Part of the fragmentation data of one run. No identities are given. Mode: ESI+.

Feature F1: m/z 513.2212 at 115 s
146.8711:14 148.8890:39 184.0727:26 186.0788:12 187.0859:7 232.9836:210 250.9951:43 319.1955:143 337.2133:7 393.1158:7 495.3312:5 495.3720:11 496.3988:9 513.2249:999

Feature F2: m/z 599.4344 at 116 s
319.1957:999 337.2065:100 599.4348:455

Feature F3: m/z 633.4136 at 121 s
184.0722:36 319.1949:100 334.1671:34 351.2510:48 352.2557:66 353.1859:32 353.2461:32 353.2639:51 439.3134:33 473.2672:27 489.2339:23 513.2288:234 532.3430:61 548.3062:35 548.3351:30 573.4221:49 573.4605:37 633.4177:999

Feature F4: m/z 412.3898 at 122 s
59.0621:999 83.0872:34 100.1125:202 183.1263:31 217.0178:614 218.0225:569 228.1979:44 232.9828:48 291.2147:31 292.2253:28 293.0016:60 311.1875:94 352.0407:43 352.2166:40 352.3256:40 395.3168:31 395.3897:41 412.3892:994

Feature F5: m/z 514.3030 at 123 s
104.1074:131 124.9961:168 184.0712:505 186.0822:293 188.0831:118 232.9834:999 233.9858:197 250.9947:215 319.1956:192 320.1974:403 320.2212:192 327.2938:155 454.1841:320 457.1900:107 457.2115:306 475.2127:171 510.3545:194 514.3047:470

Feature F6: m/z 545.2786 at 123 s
217.0182:999 340.2948:21 351.2520:92 485.2644:29 486.2629:178 545.2788:189

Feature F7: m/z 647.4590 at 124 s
184.0740:119 293.1784:200 307.1938:68 319.1938:999 337.2050:110 367.2159:102 379.2212:45 453.2992:25 548.3640:30 587.3054:21 587.4348:519

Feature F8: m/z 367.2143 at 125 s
223.1058:23 293.1799:23 307.1942:999 325.2073:138

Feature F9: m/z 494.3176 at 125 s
116.9677:120 134.9787:27 184.0748:49 195.0360:999 282.2776:44 300.2912:29 353.3057:32 494.3243:217

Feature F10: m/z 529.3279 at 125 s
104.1077:143 122.0713:28 123.0787:59 162.9468:33 201.0451:123 327.2990:24 335.1264:42 335.2199:137 335.2722:44 408.2778:64 433.2742:35 469.1825:22 471.2023:22 492.2591:22 492.2900:80 492.3457:173 499.7893:33 529.3334:999

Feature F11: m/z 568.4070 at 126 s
104.1079:23 184.0736:156 374.3041:139 492.3466:70 510.3572:999 568.4107:86

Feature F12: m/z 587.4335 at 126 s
195.0338:150 259.0710:86 307.1964:114 318.1748:51 319.1954:999 337.2025:71 524.2660:48 527.1913:88 527.2136:115 528.2013:38 587.4360:378

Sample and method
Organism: Homo sapiens
Method: positive mode QTOF
Material: cultured liver cells
Strain: HepG2
Dataset: Metabolomics Workbench ST000665 - GNPS - Nonalcoholic fatty liver disease (NAFLD) Studies
Tags: Metabolomics Workbench, ST000665, MS analysis
MassIVE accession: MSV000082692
